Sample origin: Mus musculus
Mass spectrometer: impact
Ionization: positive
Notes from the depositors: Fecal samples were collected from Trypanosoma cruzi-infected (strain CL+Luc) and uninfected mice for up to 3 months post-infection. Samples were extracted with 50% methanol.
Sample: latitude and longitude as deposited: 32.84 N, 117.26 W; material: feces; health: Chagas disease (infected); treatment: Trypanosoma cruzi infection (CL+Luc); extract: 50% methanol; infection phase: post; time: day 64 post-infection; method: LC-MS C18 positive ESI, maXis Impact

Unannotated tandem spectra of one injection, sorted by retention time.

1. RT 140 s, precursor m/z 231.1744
69.077 42
70.071 350
72.087 999
84.088 128
86.102 789
87.106 51
116.075 670
117.078 54
129.109 52
130.092 116
132.107 73
147.117 66
174.989 43
200.955 35

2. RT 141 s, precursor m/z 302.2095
74.067 195
84.086 285
86.102 413
100.081 999
110.077 126
132.107 270
145.102 484
146.086 154
173.097 154
212.924 128
230.935 221
245.135 167
248.946 132
263.910 128

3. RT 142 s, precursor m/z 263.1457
84.087 184
86.102 740
110.076 265
120.085 172
130.072 124
132.087 170
137.065 246
142.070 186
144.085 373
159.095 253
170.064 999
188.075 376
234.954 250
244.940 193

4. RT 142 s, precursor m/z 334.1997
74.066 185
84.051 204
86.102 326
102.060 518
110.075 119
112.079 119
130.091 999
132.105 284
155.086 121
157.101 270
173.097 415
175.112 315
187.148 115
233.154 206

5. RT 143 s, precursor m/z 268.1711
70.072 43
84.087 106
86.103 55
107.055 49
110.076 84
120.086 247
129.107 83
137.064 999
138.066 132
140.073 63
147.118 49
179.076 54
211.148 43
250.149 173

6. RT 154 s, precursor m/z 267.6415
86.102 126
91.060 88
103.058 200
110.078 99
120.086 999
121.090 142
129.109 93
130.101 94
136.080 123
156.083 80
162.060 548
164.073 134
175.123 266
220.034 125

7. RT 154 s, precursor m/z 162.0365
89.044 312
106.071 59
107.055 113
116.055 999
117.038 49
117.061 53
119.026 44
128.028 56
133.057 103
134.065 275
143.042 36
144.050 563
145.053 70
146.066 74

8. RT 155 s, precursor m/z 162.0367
79.062 44
89.044 406
91.061 33
105.050 48
106.070 52
107.055 106
116.055 999
117.061 127
133.056 85
134.065 357
143.043 40
144.050 657
145.054 77
146.064 42

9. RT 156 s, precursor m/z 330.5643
162.060 999
163.063 95
202.022 78
208.065 126
210.047 60
220.032 97
228.058 47
238.042 130
246.011 87
254.037 63
256.053 120
264.022 182
282.032 384
300.042 64

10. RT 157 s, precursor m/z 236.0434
116.055 65
134.066 131
144.050 137
148.045 41
162.060 999
163.063 78
174.027 64
192.038 80
202.022 55
208.064 45
210.048 167
218.018 47
220.032 102
228.058 86

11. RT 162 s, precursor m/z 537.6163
162.060 999
163.063 101
190.054 266
208.065 681
209.068 82
236.043 65
246.011 77
264.022 217
282.032 468
283.034 53
300.042 85
453.063 714
454.067 164
471.073 196

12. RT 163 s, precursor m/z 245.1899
86.102 177
116.054 67
134.066 110
144.049 152
162.060 999
163.064 48
174.028 64
192.037 94
202.023 112
210.048 178
220.032 142
228.059 101
236.026 72
238.042 206

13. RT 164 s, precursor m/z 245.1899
84.087 82
86.102 949
116.054 78
134.065 98
144.049 105
162.059 999
192.037 142
202.022 138
210.048 206
218.016 76
220.032 198
228.058 125
236.026 74
238.043 235

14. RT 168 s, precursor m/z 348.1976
72.088 667
84.088 193
86.103 781
110.076 265
120.086 293
129.106 230
136.080 234
146.064 293
147.119 250
150.063 319
162.060 395
171.154 999
300.016 359
328.010 505

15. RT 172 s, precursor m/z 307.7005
84.087 538
86.103 999
110.077 593
129.107 448
130.092 371
147.118 379
155.086 271
162.060 271
175.125 425
187.148 337
244.167 274
264.211 305
272.177 268
301.190 282

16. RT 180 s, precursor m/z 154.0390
56.974 39
90.050 37
101.045 33
105.049 43
110.074 34
117.063 82
118.070 37
128.055 999
129.053 137
130.071 56
145.058 101
146.065 677

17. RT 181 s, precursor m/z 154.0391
89.045 71
105.051 51
117.061 128
128.030 61
128.055 999
129.057 304
130.070 158
132.048 104
134.947 45
145.055 76
146.066 837

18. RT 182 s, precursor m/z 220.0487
107.053 98
118.070 53
120.087 56
128.053 318
130.069 83
132.051 96
146.065 999
147.069 91
158.067 48
162.059 67
184.012 145
202.021 325
203.026 41
204.034 56

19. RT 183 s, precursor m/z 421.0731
86.102 103
136.080 117
143.122 156
146.065 125
159.096 119
220.032 118
222.047 158
230.017 235
238.043 157
240.060 133
248.026 543
266.037 999
284.049 111
421.074 103

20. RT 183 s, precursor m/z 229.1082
120.084 50
128.054 316
130.070 42
132.050 71
146.065 999
147.068 78
183.096 69
184.010 201
186.027 68
202.022 370
204.038 91
220.032 528
221.036 63
222.046 64

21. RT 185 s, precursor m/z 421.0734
84.087 168
86.103 275
110.076 146
120.086 235
129.107 213
130.091 145
136.080 337
146.066 244
230.018 239
248.026 459
266.037 999
276.199 216
284.048 164
339.227 294

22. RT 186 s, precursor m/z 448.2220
70.072 268
86.103 340
120.086 244
136.080 150
141.071 229
146.064 132
162.059 364
169.065 153
173.133 219
186.093 156
189.089 141
201.128 200
263.142 999
264.146 130

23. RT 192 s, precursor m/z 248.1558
84.087 179
91.061 95
107.054 157
112.117 208
113.076 132
120.062 80
131.054 130
155.123 636
182.077 71
197.100 69
207.085 79
210.071 153
225.095 999
226.097 111

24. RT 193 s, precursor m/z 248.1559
84.086 139
91.061 98
103.060 84
107.054 123
112.117 225
113.076 174
119.053 82
120.061 91
131.055 108
155.123 709
179.089 84
210.071 164
225.095 999
226.097 123

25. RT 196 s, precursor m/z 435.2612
70.072 304
84.087 373
86.103 999
120.086 268
129.107 292
147.117 249
185.169 774
199.112 785
204.138 467
227.106 779
285.105 321
301.155 310
303.115 369
318.180 263

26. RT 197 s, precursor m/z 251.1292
84.087 143
107.054 143
110.077 136
120.086 112
155.123 113
169.023 170
177.029 127
187.011 277
205.021 501
209.043 209
223.032 999
225.095 173
226.099 120
241.043 655

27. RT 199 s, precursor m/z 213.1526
79.061 178
81.076 51
83.055 60
91.060 77
93.075 260
95.056 43
97.070 54
105.050 51
105.075 59
107.091 167
133.106 126
135.122 999
136.125 62
149.138 53

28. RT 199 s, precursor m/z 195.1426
79.060 185
81.077 74
91.060 166
93.076 276
95.055 79
105.050 99
105.076 78
107.053 84
107.091 167
133.107 152
135.049 86
135.121 999
146.063 50
147.069 73

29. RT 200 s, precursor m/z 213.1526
79.060 205
81.076 58
83.056 60
91.060 117
93.075 368
95.054 44
97.071 57
105.049 82
105.075 82
107.091 207
133.106 128
135.122 999
136.125 76
149.137 49

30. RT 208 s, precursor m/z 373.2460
70.071 207
84.087 174
86.102 869
110.077 999
120.086 347
132.108 260
143.124 248
153.070 358
157.139 268
197.132 207
215.142 220
217.137 600
243.139 196
245.132 242

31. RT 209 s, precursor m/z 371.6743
70.072 224
86.102 713
110.077 999
120.086 360
129.108 164
132.107 155
143.124 253
153.071 347
157.139 195
170.097 154
197.133 185
215.142 157
217.139 628
245.133 284

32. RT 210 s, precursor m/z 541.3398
86.102 87
100.081 354
171.154 381
187.149 52
205.138 64
206.122 405
207.126 58
215.144 50
236.116 116
277.194 225
375.278 56
393.287 87
425.246 85
541.341 999

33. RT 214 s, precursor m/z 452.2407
86.102 87
100.081 343
101.083 32
120.086 57
126.097 40
146.086 999
147.090 86
156.070 92
213.165 64
239.179 82
241.157 65
259.169 215
260.173 36
279.174 31

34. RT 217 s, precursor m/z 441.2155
86.102 176
98.065 208
120.086 284
147.049 500
157.114 223
204.107 254
206.121 931
225.095 521
229.159 144
267.105 225
277.194 174
285.116 282
292.204 139
441.216 999

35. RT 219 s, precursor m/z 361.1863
70.071 37
86.103 374
87.107 59
110.077 53
116.076 37
120.085 150
121.089 37
123.049 36
129.108 38
199.185 44
200.185 45
289.166 999
290.171 139
361.187 658

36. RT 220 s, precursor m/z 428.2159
70.072 219
86.102 637
101.076 216
110.076 999
120.086 567
136.082 136
159.072 172
216.128 784
217.137 795
218.141 140
232.079 331
245.133 433
273.126 171
425.210 164

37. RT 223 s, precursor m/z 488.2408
86.102 66
108.050 103
120.086 78
122.065 122
126.060 93
138.060 221
148.043 33
166.055 999
167.058 81
170.122 99
251.142 34
295.168 126
341.173 36
488.241 243

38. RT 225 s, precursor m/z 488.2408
86.103 81
108.050 100
120.086 82
122.065 149
126.060 113
138.060 215
148.044 57
166.054 999
167.058 100
170.122 78
185.169 31
295.168 113
341.173 29
488.241 192

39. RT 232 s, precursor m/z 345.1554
81.078 80
110.075 113
120.087 167
146.068 79
149.103 92
166.090 116
168.082 80
201.073 80
273.135 999
287.146 77
299.104 127
309.092 90
327.103 136
345.157 877

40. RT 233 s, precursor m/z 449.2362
86.103 227
104.059 102
110.075 141
120.086 381
129.107 140
136.080 149
143.122 163
146.087 176
159.098 235
180.107 299
201.129 106
377.219 880
378.224 195
449.240 999

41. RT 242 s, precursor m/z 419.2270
86.101 34
107.091 28
110.075 32
120.087 41
180.104 35
188.075 28
228.053 30
289.169 33
347.207 999
348.210 183
349.207 29
416.280 28
417.230 28
419.227 793

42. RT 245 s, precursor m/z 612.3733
86.102 351
143.122 171
157.139 999
171.117 208
185.133 561
204.139 156
227.107 337
242.154 763
270.186 360
318.181 258
327.242 259
340.190 202
355.237 267
431.264 201

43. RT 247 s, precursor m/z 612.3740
86.102 303
143.123 145
157.138 999
171.118 218
185.133 435
227.107 279
242.154 659
270.185 330
318.181 251
327.243 235
340.190 179
355.237 188
431.264 181
454.305 130

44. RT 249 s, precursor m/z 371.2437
86.103 80
105.075 85
109.108 74
120.088 110
121.107 74
137.098 86
144.108 74
157.105 74
170.065 104
171.120 103
175.117 103
369.191 176
369.228 971
371.242 999

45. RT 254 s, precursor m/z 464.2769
85.070 84
86.103 84
110.076 180
120.086 104
156.082 322
180.108 134
187.148 999
188.152 174
215.142 127
297.126 70
357.111 64
391.236 96
462.266 64
464.283 56

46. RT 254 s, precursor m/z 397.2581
145.106 72
147.085 83
159.085 77
175.077 118
183.122 62
201.096 112
215.112 64
271.175 129
337.086 65
346.093 103
359.274 110
361.287 71
395.243 484
397.259 999

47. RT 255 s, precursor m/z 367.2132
83.091 66
105.075 75
124.081 122
133.105 75
134.102 76
149.067 54
157.108 72
160.124 62
180.105 56
206.123 66
217.127 58
343.059 75
365.198 177
367.210 999

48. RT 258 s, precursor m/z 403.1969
81.077 74
86.102 67
137.064 62
186.134 100
226.089 96
246.986 57
267.097 61
273.171 120
331.132 85
331.176 999
332.180 152
333.180 91
345.193 72
403.198 846

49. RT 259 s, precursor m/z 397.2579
95.092 119
107.090 103
125.101 119
147.086 201
175.077 102
189.117 140
201.096 251
271.172 285
342.248 107
359.271 155
361.285 139
377.233 109
395.244 523
397.258 999

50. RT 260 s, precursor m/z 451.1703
84.087 80
110.077 166
156.083 212
288.200 53
324.152 74
351.186 70
369.068 999
370.072 212
371.072 52
376.209 82
387.078 953
388.080 233
435.287 100
448.229 98

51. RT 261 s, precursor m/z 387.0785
121.074 61
228.052 999
229.056 145
256.050 84
317.195 101
325.022 112
331.073 53
339.038 63
343.031 87
367.027 119
369.064 136
385.040 162
385.180 74
387.081 149

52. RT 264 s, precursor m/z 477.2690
110.077 55
156.080 49
180.106 60
247.089 76
273.106 39
333.177 55
351.188 116
352.189 51
369.198 116
405.248 674
406.252 155
451.170 39
475.274 56
477.270 999

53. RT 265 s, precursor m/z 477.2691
110.076 136
120.085 86
156.081 156
180.106 86
247.091 158
333.175 110
351.188 299
352.192 132
369.198 220
370.198 95
405.247 735
406.251 116
475.265 92
477.268 999

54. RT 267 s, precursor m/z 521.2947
86.103 29
109.109 23
110.077 30
120.087 54
263.145 20
351.188 20
395.485 21
449.276 477
450.280 153
451.280 22
519.221 22
519.309 46
519.384 21
521.295 999

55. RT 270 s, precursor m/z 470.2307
110.077 82
156.081 139
180.107 62
228.052 43
247.088 45
261.126 239
262.132 46
345.148 999
346.152 206
351.189 58
367.182 73
369.198 54
468.241 43
468.309 127

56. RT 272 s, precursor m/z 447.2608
124.080 140
134.031 73
140.112 138
147.120 36
156.081 40
253.194 80
287.165 47
293.218 39
317.197 32
351.186 35
375.238 920
376.242 224
445.260 46
447.259 999

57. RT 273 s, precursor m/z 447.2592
110.077 37
124.081 162
125.085 25
134.032 33
136.068 24
140.112 106
156.083 31
253.195 62
351.182 26
375.238 999
376.241 227
377.241 31
445.260 35
447.259 924

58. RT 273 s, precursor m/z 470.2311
110.078 112
123.048 64
156.082 110
180.106 70
225.164 68
303.054 999
304.055 134
345.148 951
346.149 294
347.160 80
351.187 70
369.198 60
415.323 57
468.307 205

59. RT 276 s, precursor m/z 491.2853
86.102 29
120.086 25
149.102 27
233.169 44
247.088 21
333.179 23
351.187 62
361.221 23
369.197 59
419.264 721
420.266 172
421.270 21
489.317 57
491.285 999

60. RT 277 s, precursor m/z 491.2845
120.086 37
180.107 60
204.071 61
233.169 42
247.087 28
351.188 68
367.133 34
368.140 26
369.149 57
369.198 68
419.264 792
420.268 179
489.317 47
491.285 999
